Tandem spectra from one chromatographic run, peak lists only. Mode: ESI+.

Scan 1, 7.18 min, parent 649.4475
649.4474 (100)  647.7029 (1)  647.2616 (2)  564.6860 (2)  493.2511 (3)  424.0510 (1)  413.3622 (1)  405.1470 (1)
382.1805 (1)  370.2219 (1)  349.0182 (2)  347.2330 (1)  345.1951 (1)  331.0140 (1)  327.2331 (2)  304.1214 (1)
302.0103 (1)  301.1489 (2)  300.2649 (1)  298.1469 (1)  297.8450 (1)  282.8452 (1)  256.9631 (1)  250.0827 (1)
244.1335 (1)  233.1872 (1)  229.0831 (1)  226.2100 (1)  197.9892 (1)  193.1221 (1)  191.1301 (1)  179.1156 (1)
149.0587 (3)  142.0590 (2)  129.0992 (1)  90.0653 (2)

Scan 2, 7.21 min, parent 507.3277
507.3274 (100)  495.5299 (2)  422.2192 (2)  421.2093 (2)  414.8427 (2)  382.1978 (2)  381.1906 (3)  379.1943 (2)
366.9283 (2)  345.1989 (2)  302.1174 (2)  262.1316 (3)  243.1158 (3)  232.1046 (2)  229.9715 (2)  209.1279 (2)
206.0293 (2)  204.0255 (2)  203.0982 (2)  199.0945 (2)  191.1456 (2)  188.0648 (2)  181.9493 (2)  178.1247 (2)
173.1277 (2)  170.0910 (2)  156.0804 (2)  155.0706 (2)  142.0593 (3)  134.9896 (2)  134.0424 (2)  127.0350 (2)
123.1150 (2)  121.0967 (3)  121.0642 (2)  111.0416 (2)

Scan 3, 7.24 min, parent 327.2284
327.2275 (100)  325.2108 (10)  317.2838 (8)  310.3085 (8)  284.2945 (8)  282.0768 (8)  250.0512 (8)  243.2273 (7)
237.0362 (8)  224.1042 (8)  224.0744 (8)  216.8995 (9)  213.1250 (8)  210.8839 (7)  207.1164 (9)  207.0948 (7)
198.0955 (9)  195.1716 (8)  188.1001 (7)  186.9650 (10)  186.2265 (10)  185.0954 (10)  176.0509 (8)  173.1277 (10)
169.0975 (9)  156.8882 (7)  155.9957 (7)  149.1314 (8)  135.1282 (8)  122.0698 (8)  119.0861 (7)  107.0861 (8)
105.0716 (10)  98.9906 (9)  95.0844 (8)  94.0715 (8)

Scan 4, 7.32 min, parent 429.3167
429.3174 (100)  398.3143 (3)  371.1628 (3)  354.1227 (3)  343.1815 (4)  335.1642 (4)  326.7896 (4)  325.3258 (12)
324.3243 (8)  316.0139 (3)  313.1406 (3)  309.1594 (4)  298.1811 (4)  297.1831 (3)  297.0461 (4)  294.1719 (3)
290.0714 (4)  283.0845 (3)  268.1808 (4)  265.1815 (4)  227.1107 (5)  213.0525 (3)  198.1374 (4)  184.0681 (3)
183.1739 (3)  183.0448 (3)  171.1378 (4)  159.9856 (5)  155.0933 (4)  145.0597 (3)  142.9487 (3)  141.0727 (4)
125.0903 (3)  121.1032 (4)  109.0678 (4)  99.0895 (3)

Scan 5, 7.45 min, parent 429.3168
429.3167 (100)  427.3146 (8)  413.3212 (6)  407.2006 (6)  389.2226 (5)  361.2049 (6)  353.1023 (5)  335.1937 (5)
328.2321 (5)  327.2235 (9)  320.9908 (6)  303.2238 (5)  294.2332 (6)  283.1293 (5)  273.1509 (5)  267.1109 (5)
259.2078 (5)  253.0714 (5)  244.1395 (5)  215.1407 (5)  191.1795 (6)  189.1593 (7)  187.1444 (5)  184.8888 (5)
176.1062 (6)  173.0779 (7)  169.0461 (5)  165.0867 (6)  153.1069 (5)  151.0699 (6)  137.0970 (7)  127.0700 (5)
124.0432 (8)  119.0861 (5)  97.1011 (6)  93.0678 (6)

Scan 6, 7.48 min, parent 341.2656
341.2650 (100)  339.2602 (9)  305.1758 (5)  303.2274 (7)  299.1981 (7)  279.2364 (5)  278.2375 (7)  265.1622 (8)
263.1688 (8)  255.1120 (5)  233.0442 (5)  217.1367 (7)  215.1845 (5)  214.1943 (6)  207.2121 (6)  205.9579 (6)
204.0567 (6)  191.1439 (7)  183.1443 (7)  177.1207 (6)  168.0767 (8)  163.1489 (6)  163.0753 (6)  160.8820 (8)
159.0768 (6)  158.9966 (7)  153.1242 (6)  150.9867 (8)  148.1161 (9)  139.0825 (10)  137.0970 (8)  133.1025 (8)
132.0383 (8)  131.0875 (8)  127.9455 (6)  95.0883 (11)

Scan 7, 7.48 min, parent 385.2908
385.2899 (100)  367.1758 (7)  350.2099 (6)  347.2626 (7)  343.0896 (7)  340.9391 (8)  328.2382 (7)  327.2291 (16)
325.2124 (11)  324.3216 (10)  323.1635 (7)  319.1880 (8)  316.2296 (7)  311.1495 (6)  303.3001 (6)  302.2548 (8)
296.1972 (8)  262.2056 (7)  243.0987 (7)  214.9368 (6)  207.1606 (8)  202.1050 (8)  174.0627 (8)  168.0343 (8)
167.0926 (9)  156.0652 (6)  148.0412 (9)  146.0598 (7)  134.0812 (7)  132.0542 (8)  123.1174 (7)  121.0901 (6)
115.0942 (8)  114.0856 (7)  109.0989 (8)  105.0330 (10)

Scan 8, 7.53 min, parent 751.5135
751.5104 (100)  711.4836 (9)  709.8356 (9)  656.9780 (8)  629.2053 (9)  575.4924 (9)  563.4678 (8)  561.7234 (10)
516.2598 (11)  504.2447 (11)  485.2036 (8)  449.3070 (8)  397.1449 (8)  391.7012 (9)  385.2409 (9)  343.2263 (12)
339.2528 (9)  327.2374 (9)  321.2405 (18)  313.2146 (9)  312.2434 (9)  304.1245 (10)  299.2565 (8)  298.2018 (8)
267.1208 (10)  211.1333 (11)  195.0633 (8)  167.9776 (9)  146.9114 (9)  138.9114 (9)  133.0852 (9)  131.0705 (8)
126.0571 (10)  117.0859 (9)  100.0753 (9)  87.0456 (9)

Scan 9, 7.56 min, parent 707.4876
707.4894 (100)  672.2175 (2)  660.1356 (2)  650.2041 (2)  622.0558 (2)  566.5153 (4)  564.5015 (3)  563.4957 (8)
543.7090 (3)  537.4469 (2)  537.2810 (2)  505.3120 (4)  503.2542 (3)  491.2910 (3)  414.1465 (2)  348.9871 (3)
343.2194 (3)  333.0792 (3)  327.2302 (3)  327.1707 (3)  321.2402 (2)  320.2364 (3)  305.9819 (3)  273.1022 (3)
253.1347 (3)  246.1251 (3)  233.1868 (3)  233.1292 (3)  191.1438 (2)  190.2216 (2)  180.8997 (3)  164.9300 (3)
133.0912 (5)  123.1174 (2)  120.0838 (2)  89.0582 (3)

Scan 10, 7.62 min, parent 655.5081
441.9347 (6)  385.2174 (6)  370.1679 (7)  360.2046 (5)  359.2293 (6)  358.2083 (5)  350.2660 (8)  349.2331 (10)
346.9034 (7)  344.2303 (7)  343.2173 (7)  341.2374 (6)  341.2027 (16)  340.2510 (25)  339.3275 (7)  339.2492 (100)
339.1933 (8)  339.1453 (6)  337.2262 (7)  337.1030 (6)  328.2344 (5)  328.1530 (6)  327.2965 (7)  327.2299 (50)
326.9658 (6)  326.2222 (8)  319.2234 (6)  259.1694 (25)  259.0511 (6)  234.9781 (6)  175.0107 (6)  173.1225 (7)
171.1093 (6)  167.1593 (6)  111.0781 (6)  85.0818 (6)

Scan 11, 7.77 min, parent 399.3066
399.3071 (100)  397.2713 (10)  393.9665 (8)  373.9691 (13)  359.9858 (9)  352.9309 (9)  352.8708 (8)  344.0179 (11)
343.2165 (9)  335.6634 (9)  334.9646 (11)  329.1692 (9)  313.2919 (10)  311.9494 (8)  287.0797 (8)  283.2531 (8)
281.0995 (8)  274.9282 (9)  269.0605 (11)  244.9198 (9)  239.2386 (9)  233.0927 (10)  229.1944 (9)  216.1127 (9)
207.1463 (9)  202.0768 (9)  184.8900 (8)  161.1266 (12)  150.9746 (12)  149.9854 (11)  147.0801 (8)  143.0676 (10)
141.1058 (12)  117.9595 (13)  115.9650 (18)  115.0963 (8)

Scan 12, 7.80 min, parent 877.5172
720.7442 (4)  329.2945 (5)  328.2920 (19)  327.2871 (79)  300.2605 (23)  299.2573 (100)  261.2440 (5)  109.1038 (5)

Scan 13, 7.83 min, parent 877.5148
329.2947 (5)  328.2924 (18)  327.2874 (100)  301.2654 (5)  300.2607 (30)  299.2570 (95)  271.2641 (4)  243.2284 (7)
111.1181 (5)  109.0999 (6)

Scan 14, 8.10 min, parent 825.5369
499.2791 (8)  498.2792 (32)  497.2780 (100)  441.2160 (5)  352.2535 (8)  351.2490 (34)  305.2428 (5)

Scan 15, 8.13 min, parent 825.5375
520.2623 (4)  519.2589 (11)  499.2831 (8)  498.2805 (34)  497.2771 (100)  441.2203 (5)  352.2515 (9)  351.2477 (32)
349.2680 (6)

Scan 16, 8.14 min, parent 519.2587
519.2592 (100)  516.3490 (1)  498.3248 (1)  486.1095 (2)  475.2970 (1)  419.2297 (4)  391.9130 (1)  383.2842 (1)
364.2216 (2)  364.1754 (3)  363.1703 (14)  351.2456 (2)  324.7406 (1)  322.1667 (1)  309.2179 (1)  308.3258 (2)
308.1112 (5)  307.1077 (11)  291.2095 (1)  274.1671 (1)  256.1348 (1)  252.0490 (4)  251.0433 (7)  242.0887 (1)
229.0075 (2)  185.1725 (1)  169.0972 (1)  147.1217 (1)  147.0774 (2)  139.1174 (1)  123.1194 (1)  116.0706 (1)
111.1199 (2)  95.0882 (2)  83.0496 (1)  75.0343 (2)

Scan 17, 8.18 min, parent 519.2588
519.2598 (100)  517.4083 (5)  476.2903 (6)  467.3401 (6)  443.1551 (6)  420.2343 (9)  412.3115 (7)  378.7255 (5)
364.1745 (14)  363.1707 (20)  354.2870 (6)  351.2509 (10)  345.2094 (6)  342.2060 (6)  335.6958 (5)  319.2728 (7)
308.1119 (13)  307.2066 (5)  307.1053 (17)  281.1758 (6)  274.2298 (6)  264.0883 (6)  261.0959 (5)  251.0470 (17)
237.1247 (5)  226.0811 (5)  223.0518 (6)  220.9461 (7)  211.1417 (5)  198.9995 (5)  191.1436 (6)  184.8887 (6)
137.0992 (6)  109.0988 (6)  97.0990 (5)  77.0746 (6)

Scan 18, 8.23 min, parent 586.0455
586.0462 (29)  583.3818 (13)  558.0965 (16)  558.0099 (100)  496.9949 (14)  475.9993 (19)  468.2689 (15)  449.3572 (12)
412.2955 (15)  394.9807 (15)  343.1591 (18)  335.9655 (16)  327.2204 (15)  321.2450 (14)  319.2501 (26)  316.1197 (18)
304.1901 (13)  302.9918 (16)  301.1407 (51)  298.2221 (19)  294.1922 (13)  290.9113 (13)  257.0839 (13)  250.9161 (15)
238.9772 (16)  233.0743 (14)  213.1046 (15)  183.1549 (15)  178.0290 (14)  177.1258 (17)  164.9640 (14)  149.0221 (15)
126.0681 (20)  126.0525 (19)  116.0771 (15)  99.0795 (13)

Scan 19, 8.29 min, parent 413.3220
413.3192 (100)  411.2449 (8)  410.4648 (11)  397.3032 (11)  387.2407 (12)  379.3601 (11)  371.2278 (9)  371.1703 (11)
369.1969 (13)  358.1588 (13)  335.2373 (11)  306.2843 (9)  298.8198 (9)  283.8153 (9)  263.9076 (9)  247.2333 (10)
244.1270 (9)  235.1456 (9)  228.9145 (9)  228.1122 (9)  212.9741 (12)  211.1505 (9)  208.1228 (10)  198.1289 (9)
191.1190 (9)  183.0877 (10)  183.0474 (10)  174.9869 (10)  171.0052 (9)  165.0892 (10)  129.0698 (15)  119.0863 (9)
110.0664 (11)  109.0636 (9)  102.0516 (16)  96.8799 (15)

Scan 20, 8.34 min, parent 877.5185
329.2975 (8)  328.2921 (17)  327.2872 (100)  301.2664 (6)  300.2620 (18)  299.2571 (83)  111.1173 (5)  97.1029 (6)

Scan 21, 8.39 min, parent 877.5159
328.2897 (16)  327.2878 (98)  325.2780 (4)  300.2605 (18)  299.2564 (100)  124.1216 (4)

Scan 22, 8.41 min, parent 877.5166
328.2927 (21)  327.2882 (83)  301.2605 (4)  300.2596 (17)  299.2563 (100)  272.2652 (5)  235.2401 (5)  97.0991 (5)

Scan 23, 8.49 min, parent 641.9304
641.9330 (100)  640.3428 (10)  639.4830 (12)  635.2476 (9)  621.4396 (10)  617.3499 (10)  524.4758 (10)  462.8951 (9)
450.7406 (9)  443.1513 (9)  389.2434 (17)  382.1220 (10)  360.2271 (13)  357.2027 (12)  352.2422 (9)  349.2321 (9)
338.1196 (9)  328.2897 (9)  328.2305 (14)  327.2319 (26)  313.2954 (9)  309.2239 (9)  299.3114 (10)  294.1446 (9)
234.1865 (10)  209.0732 (10)  190.8965 (9)  174.1308 (9)  166.0894 (10)  158.9815 (10)  157.1073 (9)  146.0982 (11)
131.1169 (9)  110.0602 (11)  99.0796 (12)  95.0863 (10)

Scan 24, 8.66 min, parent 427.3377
427.3358 (100)  425.3708 (9)  425.2905 (12)  425.2221 (7)  409.2580 (9)  403.2485 (6)  387.2447 (7)  385.3069 (7)
376.3389 (8)  375.3333 (9)  349.2989 (7)  345.1727 (7)  339.2014 (7)  333.2168 (7)  324.3256 (7)  313.2179 (11)
309.7589 (8)  279.1398 (6)  272.1723 (7)  263.2299 (8)  245.1904 (7)  237.1800 (6)  233.9034 (9)  215.1698 (7)
215.0153 (7)  209.1289 (8)  207.1433 (9)  199.0028 (7)  176.9830 (7)  171.1144 (6)  171.0208 (6)  169.0276 (7)
152.0437 (10)  149.1338 (8)  140.0734 (9)  109.1113 (13)

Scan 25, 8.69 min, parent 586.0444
586.0405 (28)  584.5353 (9)  559.0166 (18)  558.1159 (10)  558.0142 (100)  557.8248 (10)  477.9841 (11)  475.9877 (24)
460.0173 (11)  456.9797 (14)  455.9863 (10)  433.9854 (9)  422.2612 (15)  421.2462 (26)  413.9785 (13)  407.2181 (10)
351.9629 (10)  321.2581 (11)  311.0128 (9)  310.0040 (9)  301.1375 (17)  300.0066 (12)  298.8544 (9)  290.9218 (9)
290.2001 (11)  288.9993 (11)  288.9317 (9)  287.2370 (10)  281.1362 (9)  252.1395 (9)  224.9810 (9)  211.1449 (11)
168.0395 (9)  138.0646 (12)  99.0658 (11)  79.9952 (12)

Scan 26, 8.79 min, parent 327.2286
327.2281 (100)  325.2101 (19)  325.1533 (8)  310.1055 (10)  287.2313 (9)  286.2948 (8)  285.2942 (14)  284.2946 (28)
284.2476 (10)  253.9101 (9)  253.2011 (9)  251.1399 (9)  247.2428 (11)  237.1924 (9)  229.1974 (10)  219.1742 (10)
216.8878 (10)  211.1160 (9)  202.1361 (10)  194.8690 (8)  189.1676 (9)  187.1118 (10)  173.0963 (8)  163.1667 (11)
151.1506 (10)  149.9823 (10)  136.0610 (11)  129.0857 (9)  128.9615 (9)  124.1252 (8)  123.1170 (9)  119.0850 (9)
116.0665 (8)  105.0716 (13)  96.0794 (9)  95.0864 (12)

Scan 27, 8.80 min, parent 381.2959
363.3226 (72)  347.3069 (47)  338.3380 (100)  321.2401 (49)  285.8012 (41)  285.1832 (44)  275.1458 (37)  258.9774 (52)
251.2343 (39)  240.2335 (40)  236.2075 (45)  221.0615 (37)  219.2094 (50)  218.0954 (45)  214.2506 (93)  212.1482 (44)
192.1399 (44)  185.0483 (38)  184.8819 (40)  184.1706 (39)  163.1463 (58)  156.1794 (44)  150.9428 (39)  142.1276 (55)
139.1108 (45)  137.1319 (40)  136.1212 (40)  131.0010 (40)  128.1231 (38)  128.0623 (40)  121.1021 (82)  109.1070 (48)
107.0860 (40)  100.0793 (75)  97.1005 (52)  85.1002 (48)

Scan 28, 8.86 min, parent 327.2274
327.2257 (100)  308.2039 (11)  286.2784 (8)  285.1495 (7)  285.0992 (7)  284.2901 (17)  284.0128 (7)  283.2060 (8)
280.1036 (7)  272.0715 (8)  255.2164 (7)  252.9889 (8)  246.1373 (8)  241.1792 (7)  240.1524 (10)  235.1424 (8)
233.8974 (9)  227.1015 (7)  223.1498 (10)  205.1283 (9)  201.0240 (9)  194.1951 (8)  193.0501 (9)  190.0953 (9)
187.0355 (8)  184.1149 (8)  177.1604 (8)  161.1012 (9)  155.9483 (8)  155.1575 (8)  149.0172 (10)  145.0979 (8)
135.1142 (7)  121.0977 (9)  115.0727 (12)  81.0707 (13)

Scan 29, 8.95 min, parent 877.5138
328.2914 (16)  327.2884 (82)  325.2667 (4)  300.2604 (15)  299.2563 (100)

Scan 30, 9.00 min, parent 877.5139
329.2928 (7)  328.2911 (28)  327.2864 (87)  300.2593 (20)  299.2564 (100)

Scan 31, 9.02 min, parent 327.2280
327.2286 (100)  325.2162 (15)  291.1248 (8)  288.2322 (10)  285.2769 (13)  284.2940 (8)  284.2538 (10)  283.1992 (9)
283.1657 (12)  262.2566 (8)  261.1087 (10)  242.7993 (11)  241.1557 (9)  240.2693 (8)  229.1970 (9)  225.1227 (8)
215.8920 (13)  214.1328 (9)  212.8868 (9)  210.1376 (9)  199.0896 (8)  191.1710 (11)  191.1078 (10)  177.0886 (11)
172.1219 (10)  167.0871 (8)  158.8660 (11)  157.1071 (10)  151.1454 (10)  147.1160 (12)  137.1294 (8)  115.0535 (14)
105.0684 (11)  97.1029 (15)  97.0638 (14)  85.0963 (10)

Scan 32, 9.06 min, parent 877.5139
329.2948 (6)  328.2908 (15)  327.2873 (69)  302.2585 (5)  300.2600 (23)  299.2992 (5)  299.2566 (100)  243.2344 (9)

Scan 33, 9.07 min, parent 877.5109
435.2442 (4)  329.2950 (8)  328.2918 (18)  327.2870 (100)  313.2696 (5)  300.2589 (15)  299.2567 (96)  109.0999 (6)

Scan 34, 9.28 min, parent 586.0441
586.0439 (29)  583.3566 (6)  559.0142 (12)  558.0121 (100)  540.3469 (4)  540.0079 (9)  538.4172 (5)  537.9961 (8)
495.9903 (8)  476.9866 (8)  475.9941 (11)  456.9635 (5)  455.9802 (12)  413.9797 (7)  393.9631 (8)  351.9604 (13)
349.9558 (5)  334.9267 (7)  331.9515 (7)  308.0179 (5)  289.9358 (9)  287.9549 (7)  267.9375 (5)  266.9311 (5)
259.1683 (4)  254.1085 (4)  246.9847 (5)  242.8854 (5)  204.9739 (4)  181.0486 (4)  177.9965 (5)  177.0921 (5)
175.0756 (5)  167.9949 (5)  157.1067 (5)  100.0769 (5)

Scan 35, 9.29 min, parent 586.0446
586.0426 (42)  560.0219 (6)  559.0126 (21)  558.0127 (100)  546.0223 (4)  545.2469 (4)  537.3758 (4)  495.9921 (10)
477.9709 (8)  475.9884 (15)  455.9806 (10)  433.9805 (4)  413.9754 (9)  413.0898 (5)  394.0203 (7)  393.9753 (6)
373.9750 (4)  359.2533 (5)  332.1028 (4)  319.2213 (5)  311.9448 (8)  301.2151 (6)  287.9402 (7)  281.1351 (5)
269.9373 (6)  261.1775 (5)  259.1685 (4)  201.0911 (4)  191.9546 (4)  173.1244 (6)  165.0836 (5)  163.1102 (5)
161.1841 (4)  136.1509 (8)  105.9983 (6)  87.9937 (6)

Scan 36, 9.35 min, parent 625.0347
623.0292 (29)  622.0272 (100)  540.0032 (11)  477.9870 (4)

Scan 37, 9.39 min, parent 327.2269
327.2256 (100)  310.2515 (9)  289.2619 (8)  285.2722 (11)  284.2966 (16)  282.2696 (8)  281.1207 (8)  262.2240 (8)
256.2623 (16)  253.8237 (10)  221.2264 (8)  221.1909 (9)  219.2029 (8)  214.1470 (8)  203.0719 (10)  198.1368 (8)
191.1805 (10)  185.1668 (9)  175.1153 (9)  173.0957 (8)  171.1217 (8)  159.1139 (10)  159.0487 (8)  158.1525 (8)
144.1342 (8)  140.0706 (10)  135.1139 (13)  131.0529 (8)  124.0827 (8)  119.0597 (9)  117.0899 (9)  109.1069 (8)
103.0764 (12)  100.0819 (8)  97.1008 (10)  95.0867 (12)

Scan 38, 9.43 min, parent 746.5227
744.8273 (10)  738.4984 (10)  737.4960 (13)  679.4564 (9)  621.4135 (21)  605.5432 (10)  604.5358 (38)  603.5309 (100)
576.5027 (10)  575.5005 (28)  564.3840 (12)  563.3707 (21)  561.3611 (13)  545.3621 (10)  506.3335 (15)  505.3325 (18)
447.2897 (29)  430.2863 (9)  389.2497 (35)  387.2288 (11)  377.3092 (9)  339.2872 (14)  331.2020 (13)  313.1917 (11)
308.2929 (11)  251.1801 (10)  233.1754 (13)  197.1172 (14)  195.0026 (12)  186.1201 (17)  175.1332 (17)  157.1216 (9)
117.0907 (39)  115.0741 (11)  99.0817 (11)  95.0845 (13)

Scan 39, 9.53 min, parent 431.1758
431.1755 (100)  429.3212 (2)  429.2919 (2)  429.2758 (3)  425.2580 (2)  416.1492 (10)  415.1444 (6)  413.0740 (2)
403.2236 (2)  392.2746 (2)  371.2075 (3)  344.2235 (4)  321.3071 (2)  311.2994 (2)  271.1308 (3)  250.1322 (2)
249.0668 (2)  229.2780 (2)  214.9857 (3)  211.1442 (2)  207.1400 (4)  196.0635 (2)  194.1920 (2)  187.1086 (2)
179.0007 (3)  165.9788 (2)  159.1140 (2)  153.1238 (2)  145.0644 (2)  139.0610 (2)  119.0879 (2)  109.0633 (3)
108.0919 (2)  107.0837 (2)  97.1028 (3)  91.0536 (2)

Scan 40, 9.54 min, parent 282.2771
257.1894 (37)  243.1725 (35)  235.8436 (45)  229.1697 (35)  228.1537 (38)  227.1834 (46)  226.1645 (39)  223.1494 (69)
221.1296 (39)  211.1343 (47)  201.1297 (64)  200.1172 (71)  187.1160 (52)  174.1330 (38)  173.1332 (57)  173.0929 (39)
159.1164 (39)  159.0769 (60)  157.1056 (39)  155.1053 (58)  153.0686 (33)  151.0328 (53)  150.0234 (100)  147.1134 (37)
145.0976 (33)  136.0884 (34)  135.1175 (33)  134.0970 (63)  119.0901 (41)  110.0599 (46)  109.1012 (52)  107.0878 (38)
97.0656 (37)  93.0714 (59)  83.0857 (39)  79.0554 (48)

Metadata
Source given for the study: environmental samples
MS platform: maXis
Preparation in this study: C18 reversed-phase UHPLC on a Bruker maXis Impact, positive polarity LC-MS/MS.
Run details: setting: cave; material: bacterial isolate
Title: Cave Bacteria Metabolic Profiling
Tags: Cave Bacteria
Accession: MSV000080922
